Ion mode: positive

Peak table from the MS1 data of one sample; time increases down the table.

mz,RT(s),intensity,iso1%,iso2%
245.875,866,3.3e1,-,-
113.963,866,1.2e1,-,-
243.879,866,5.7e1,-,-
662.591,866,1.0e1,-,-
534.460,866,9.1e0,-,-
427.214,866,6.1e0,-,-
100.964,867,7.8e0,-,-
711.384,867,6.1e0,-,-
494.791,867,6.1e0,-,-
250.855,867,6.1e0,-,-
140.998,867,4.3e1,-,-
355.261,867,2.4e1,-,-
927.143,867,9.7e0,-,-
540.393,867,9.1e0,-,-
686.566,867,6.1e0,-,-
113.516,867,5.1e0,-,-
182.962,868,3.3e1,-,-
468.434,868,1.1e1,-,-
594.542,868,1.0e1,-,-
186.980,869,3.3e1,-,-
145.955,869,2.8e1,-,-
861.397,869,6.1e0,-,-
566.526,869,1.3e1,-,-
658.578,869,8.5e0,-,-
896.332,869,5.2e0,-,-
522.484,870,9.1e0,-,-
369.149,870,8.1e0,-,-
367.164,870,1.1e1,-,-
137.967,870,9.1e0,-,-
391.790,870,6.1e0,-,-
100.018,871,1.7e1,-,-
139.020,871,5.1e0,-,-
494.443,871,9.1e0,-,-
241.879,872,1.3e1,-,-
101.016,872,1.0e1,-,-
664.604,872,7.1e0,-,-
652.586,872,6.1e0,-,-
125.972,872,6.5e0,-,-
680.645,872,5.1e0,-,-
465.226,873,3.1e1,-,-
313.876,873,6.1e0,-,-
142.995,873,2.1e1,-,-
562.486,873,1.4e1,-,-
478.422,873,9.1e0,-,-
536.463,874,1.1e1,-,-
661.593,874,7.1e0,-,-
285.896,874,7.1e0,-,-
555.514,874,6.1e0,-,-
101.973,874,7.1e0,-,-
101.073,875,2.4e1,-,-
550.494,875,1.3e1,-,-
447.225,875,2.2e1,-,-
478.406,875,9.4e0,-,-
662.610,875,8.1e0,-,-
518.442,876,1.4e1,-,-
590.524,876,1.2e1,-,-
113.520,876,9.1e0,-,-
250.845,876,7.1e0,-,-
603.493,876,7.1e0,-,-
552.519,876,1.4e1,-,-
539.494,876,1.2e1,-,-
102.131,876,1.1e1,-,-
187.985,876,6.1e0,-,-
594.535,877,1.4e1,-,-
492.438,877,1.1e1,-,-
149.023,877,7.1e0,-,-
480.412,877,1.9e1,-,-
117.965,877,1.5e1,-,-
110.023,877,1.3e1,-,-
101.512,877,1.1e1,-,-
466.215,877,7.5e0,-,-
505.215,878,1.5e1,-,-
623.583,878,9.1e0,-,-
113.970,878,8.1e0,-,-
507.431,878,6.1e0,-,-
247.870,878,5.1e0,-,-
313.258,878,4.4e1,-,-
186.976,878,3.8e1,-,-
165.993,878,2.4e1,-,-
548.472,878,1.8e1,-,-
508.451,878,1.2e1,-,-
302.962,878,1.1e1,-,-
112.973,878,9.1e0,-,-
207.016,878,5.1e0,-,-
447.216,879,2.1e1,-,-
578.510,879,1.7e1,-,-
609.557,879,1.6e1,-,-
660.592,879,1.1e1,-,-
581.535,879,9.3e0,-,-
565.504,879,7.1e0,-,-
274.166,879,6.1e0,-,-
664.634,879,1.3e1,-,-
468.419,879,1.2e1,-,-
114.015,879,1.1e1,-,-
556.535,879,9.9e0,-,-
301.136,879,9.7e0,-,-
616.516,879,7.1e0,-,-
572.474,879,6.1e0,-,-
510.462,880,1.8e1,-,-
608.560,880,1.7e1,-,-
644.558,880,1.1e1,-,-
141.984,880,4.8e1,-,-
659.587,880,6.1e0,-,-
569.516,880,5.4e0,-,-
637.252,881,3.3e1,-,-
604.542,881,1.3e1,-,-
111.977,881,9.1e0,-,-
158.962,882,1.1e1,-,-
466.231,882,8.1e0,-,-
482.426,882,1.7e1,-,-
538.492,882,1.5e1,-,-
125.970,882,9.9e0,-,-
620.551,883,2.1e1,-,-
101.075,883,1.8e1,-,-
144.983,883,1.1e1,-,-
182.962,883,2.9e1,-,-
465.225,883,2.1e1,-,-
314.262,883,1.9e1,-,-
284.902,884,3.1e1,-,-
552.504,884,2.4e1,-,-
286.887,884,1.1e1,-,-
215.119,884,1.0e1,-,-
146.979,884,8.1e0,-,-
419.278,884,5.1e0,-,-
453.762,884,1.6e1,-,-
562.493,885,1.6e1,-,-
560.473,885,1.2e1,-,-
207.013,885,6.1e0,-,-
686.567,885,1.0e1,-,-
495.423,885,7.1e0,-,-
244.877,886,1.6e1,-,-
128.956,886,6.1e0,-,-
145.961,886,2.8e1,-,-
114.021,886,1.1e1,-,-
117.969,886,6.6e0,-,-
183.955,886,6.4e0,-,-
467.247,887,2.2e1,-,-
165.987,887,2.2e1,-,-
245.874,887,3.1e1,-,-
580.528,887,2.1e1,-,-
620.564,887,1.9e1,-,-
494.428,887,1.5e1,-,-
138.981,887,1.1e1,-,-
142.994,888,2.1e1,-,-
506.440,888,1.9e1,-,-
567.534,888,1.2e1,-,-
672.590,888,1.1e1,-,-
482.449,888,1.4e1,-,-
229.138,888,1.3e1,-,-
102.132,888,1.3e1,-,-
927.167,888,1.2e1,-,-
547.450,888,9.1e0,-,-
596.564,889,2.2e1,-,-
480.413,889,1.4e1,-,-
537.475,889,8.1e0,-,-
246.885,889,9.6e0,-,-
167.984,889,9.1e0,-,-
638.592,890,1.2e1,70,-
313.885,890,1.2e1,-,-
648.559,890,1.2e1,-,-
532.450,890,1.8e1,-,-
624.587,890,1.5e1,-,-
413.273,891,1.2e1,-,-
541.162,891,2.6e1,23,-
552.511,891,2.2e1,-,-
158.964,891,1.5e1,-,-
531.394,891,7.1e0,-,-
145.958,892,3.1e1,-,-
562.492,892,2.0e1,-,-
494.788,892,1.7e1,-,-
649.610,892,1.0e1,-,-
338.325,892,1.0e1,-,-
182.192,892,9.1e0,-,-
590.519,892,2.2e1,-,-
592.538,892,2.2e1,-,-
554.531,893,2.2e1,-,-
646.565,893,1.9e1,54,-
256.911,893,1.8e1,-,-
295.871,893,8.0e0,-,-
182.960,893,3.4e1,-,-
660.587,893,2.5e1,-,-
241.879,893,2.1e1,-,-
658.569,893,1.5e1,-,-
112.093,893,6.2e0,-,-
282.263,894,2.5e1,-,-
223.982,895,2.8e1,-,-
510.459,895,1.9e1,-,-
102.132,895,1.2e1,-,-
604.533,896,2.3e1,-,-
532.442,896,2.3e1,-,-
593.537,896,1.8e1,-,-
556.516,896,8.2e0,-,-
161.973,896,8.1e0,-,-
541.507,896,6.1e0,-,-
314.264,896,1.3e1,-,-
497.470,896,1.1e1,-,-
113.517,896,8.1e0,-,-
539.507,897,2.0e1,-,-
633.528,897,1.3e1,-,-
690.618,897,1.2e1,-,-
